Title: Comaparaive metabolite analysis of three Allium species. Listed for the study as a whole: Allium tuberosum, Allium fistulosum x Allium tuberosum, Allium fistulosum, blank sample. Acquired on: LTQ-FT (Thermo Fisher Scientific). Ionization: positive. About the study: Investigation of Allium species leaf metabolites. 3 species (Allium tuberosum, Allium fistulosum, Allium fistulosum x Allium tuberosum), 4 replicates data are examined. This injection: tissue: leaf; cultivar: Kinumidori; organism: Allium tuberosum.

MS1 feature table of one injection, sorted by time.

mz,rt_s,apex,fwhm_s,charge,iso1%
465.118,2599,2.1e4,34,-,-
1138.049,2599,2.0e4,24,-,-
394.347,2599,1.9e4,19,-,-
236.184,2601,9.4e4,23,-,-
810.373,2601,2.3e4,28,-,-
463.125,2602,1.3e5,28,-,-
376.033,2602,8.4e4,35,-,-
619.438,2602,4.7e4,17,-,-
540.948,2604,7.4e4,87,-,-
376.031,2604,4.8e4,35,-,-
537.159,2604,4.2e4,30,-,-
1229.507,2604,2.1e4,68,1,70
253.086,2604,2.0e4,29,-,-
1241.626,2606,2.3e4,35,-,-
445.175,2606,2.2e4,33,-,-
1229.552,2608,9.1e4,86,-,-
623.280,2608,6.3e4,69,-,-
811.406,2608,3.6e4,21,-,-
1243.500,2608,2.1e4,49,-,-
1039.666,2608,1.9e4,12,-,-
575.107,2608,1.9e4,26,-,-
1244.552,2609,3.2e4,39,-,-
810.883,2609,2.7e4,28,-,-
813.466,2609,2.2e4,14,-,-
389.104,2611,7.9e4,16,-,-
466.128,2611,4.7e4,69,-,-
517.338,2611,3.4e4,7,-,-
445.121,2611,2.1e4,12,-,-
568.183,2611,2.0e4,29,-,-
463.125,2613,1.1e5,10,1,34
1242.498,2613,4.3e4,59,-,-
489.038,2613,2.7e4,26,-,-
1231.559,2613,2.6e4,76,-,-
622.264,2615,4.3e4,65,-,-
279.305,2615,2.3e4,65,-,-
538.141,2615,2.1e4,17,-,-
315.097,2615,1.9e4,38,-,-
236.184,2616,1.0e5,12,-,-
610.296,2616,2.9e4,28,-,-
379.039,2618,1.1e5,29,-,-
320.332,2618,5.5e4,28,-,-
1241.586,2618,2.8e4,43,-,-
548.336,2618,2.6e4,10,-,-
554.186,2618,1.9e4,69,-,-
811.906,2618,1.8e4,27,-,-
540.614,2620,7.9e4,218,-,-
1230.556,2620,6.9e4,77,-,-
673.326,2620,4.2e4,9,-,-
241.074,2620,2.0e4,14,-,-
341.251,2622,1.8e4,24,-,-
1241.494,2623,4.7e4,51,-,-
810.383,2623,2.7e4,16,-,-
628.210,2623,2.1e4,31,-,-
379.040,2625,8.9e4,13,1,13
320.332,2625,4.4e4,20,-,-
791.533,2625,2.2e4,79,-,-
538.142,2625,2.2e4,53,-,-
540.605,2627,2.4e4,14,-,-
1242.591,2627,2.3e4,51,-,-
609.313,2628,2.2e4,14,-,-
224.012,2632,3.1e4,42,-,-
628.185,2633,2.8e4,56,-,-
654.437,2635,3.1e4,7,-,-
704.213,2635,2.5e4,76,-,-
485.266,2635,2.4e4,29,-,-
465.120,2635,2.2e4,30,-,-
818.417,2635,2.0e4,51,-,-
371.102,2637,4.0e4,36,-,-
465.135,2637,3.7e4,69,-,-
540.939,2637,2.1e4,25,-,-
297.137,2640,4.9e4,125,-,-
519.132,2642,2.7e4,51,-,-
445.121,2642,2.1e4,25,-,-
464.123,2643,4.5e4,12,-,-
575.107,2643,1.9e4,17,-,-
372.101,2643,1.9e4,15,-,-
1123.646,2645,2.4e4,72,-,-
778.525,2645,2.3e4,25,-,-
469.355,2647,7.6e4,145,1,32
391.264,2647,3.1e4,8,-,-
378.029,2648,4.2e4,59,-,-
539.139,2648,2.2e4,37,-,-
389.103,2650,8.1e4,7,-,-
309.998,2650,3.4e4,104,-,-
463.125,2652,1.3e5,27,1,35
894.425,2652,2.7e4,76,-,-
382.030,2652,2.5e4,12,-,-
236.184,2653,1.0e5,20,-,-
839.482,2653,2.6e4,85,-,-
540.941,2653,1.9e4,12,-,-
1408.795,2653,1.8e4,25,-,-
253.086,2653,1.8e4,14,-,-
810.373,2655,3.1e4,35,-,-
810.939,2655,2.8e4,30,-,-
236.185,2657,9.3e4,7,-,-
315.094,2658,8.1e4,9,-,-
537.159,2658,4.3e4,44,-,-
465.121,2658,2.3e4,27,-,-
520.139,2660,4.1e4,100,-,-
753.538,2660,2.4e4,14,-,-
236.184,2662,9.1e4,14,-,-
569.192,2662,2.2e4,75,-,-
480.152,2662,2.1e4,59,-,-
893.421,2664,4.8e4,90,-,-
465.122,2665,2.5e4,21,-,-
464.125,2667,4.8e4,13,-,-
554.186,2667,1.8e4,17,-,-
481.158,2669,3.7e4,136,-,-
482.155,2669,2.7e4,88,-,-
601.427,2671,4.4e4,13,-,-
378.029,2671,3.7e4,11,-,-
632.366,2671,2.2e4,9,-,-
856.528,2672,3.9e4,90,-,-
382.030,2672,2.7e4,16,-,-
609.293,2676,1.2e5,40,1,33
464.125,2676,4.6e4,15,-,-
308.001,2676,3.8e4,147,-,-
619.439,2676,3.1e4,7,-,-
371.102,2678,6.1e4,51,-,-
753.538,2678,2.4e4,16,-,-
235.178,2680,5.6e4,15,-,-
466.128,2680,5.4e4,57,-,-
915.586,2680,2.4e4,73,-,-
519.132,2680,2.3e4,11,-,-
380.039,2680,2.1e4,13,-,-
480.158,2682,1.3e5,274,-,-
554.169,2682,3.9e4,133,1,36
236.184,2683,1.0e5,20,-,-
391.105,2683,3.6e4,63,-,-
465.122,2683,3.0e4,13,-,-
537.160,2685,5.2e4,27,-,-
880.529,2685,2.8e4,78,-,-
371.156,2685,2.8e4,63,-,-
857.532,2685,2.3e4,67,-,-
669.176,2685,2.1e4,34,-,-
812.424,2685,1.9e4,27,-,-
463.138,2687,1.1e5,35,-,-
660.426,2689,7.1e4,11,1,33
315.094,2689,6.5e4,65,-,-
465.135,2689,4.3e4,54,-,-
473.065,2689,1.9e4,42,-,-
840.505,2691,8.6e4,121,1,31
702.473,2691,3.6e4,11,-,-
740.526,2691,2.2e4,114,-,-
280.249,2691,2.1e4,22,-,-
249.206,2693,3.9e4,60,-,-
785.592,2693,2.0e4,9,-,-
810.372,2693,2.0e4,20,-,-
379.040,2694,1.1e5,13,-,-
634.411,2694,4.9e4,11,-,-
464.125,2694,4.7e4,9,-,-
593.507,2694,2.2e4,80,-,-
381.036,2696,4.8e4,60,-,-
611.159,2696,3.2e4,131,-,-
538.142,2696,2.7e4,33,-,-
394.342,2698,2.4e4,20,-,-
1268.225,2700,3.3e4,39,-,-
1123.647,2700,2.9e4,101,-,-
1139.621,2700,2.2e4,41,-,-
376.043,2702,6.9e4,9,-,-
371.102,2702,4.6e4,13,-,-
464.125,2702,4.5e4,7,-,-
345.283,2702,3.4e4,49,-,-
575.107,2702,2.1e4,79,-,-
934.582,2702,2.1e4,19,-,-
540.939,2702,1.9e4,34,-,-
703.215,2704,4.3e4,49,1,58
776.236,2704,3.3e4,148,1,60
818.416,2704,2.5e4,37,-,-
343.267,2704,2.3e4,50,-,-
810.939,2704,2.3e4,32,2,68
485.768,2704,2.1e4,37,-,-
758.546,2704,1.8e4,53,-,-
264.091,2705,2.6e4,69,-,-
790.251,2705,2.2e4,34,-,-
595.157,2705,1.8e4,40,-,-
1124.650,2707,2.2e4,97,1,41
380.028,2709,2.5e4,83,-,-
943.070,2709,1.9e4,33,-,-
932.611,2709,1.9e4,70,-,-
570.190,2709,1.8e4,34,-,-
235.178,2711,5.3e4,41,-,-
591.490,2711,3.7e4,69,-,-
815.218,2711,2.0e4,21,-,-
932.636,2713,1.4e5,67,1,50
485.266,2713,4.3e4,54,-,-
477.783,2713,1.9e4,45,-,-
1125.691,2715,4.9e4,94,-,-
753.539,2715,3.9e4,58,1,54
541.283,2715,2.8e4,17,-,-
1267.722,2715,2.5e4,30,-,-
378.029,2717,4.8e4,56,-,-
753.571,2717,2.2e4,32,1,65
607.267,2717,1.9e4,23,-,-
389.117,2719,1.3e5,13,-,-
465.122,2719,3.4e4,35,-,-
632.527,2720,2.3e4,31,-,-
235.175,2720,2.0e4,55,-,-
477.281,2722,3.2e4,53,-,-
601.416,2724,3.9e4,12,1,33
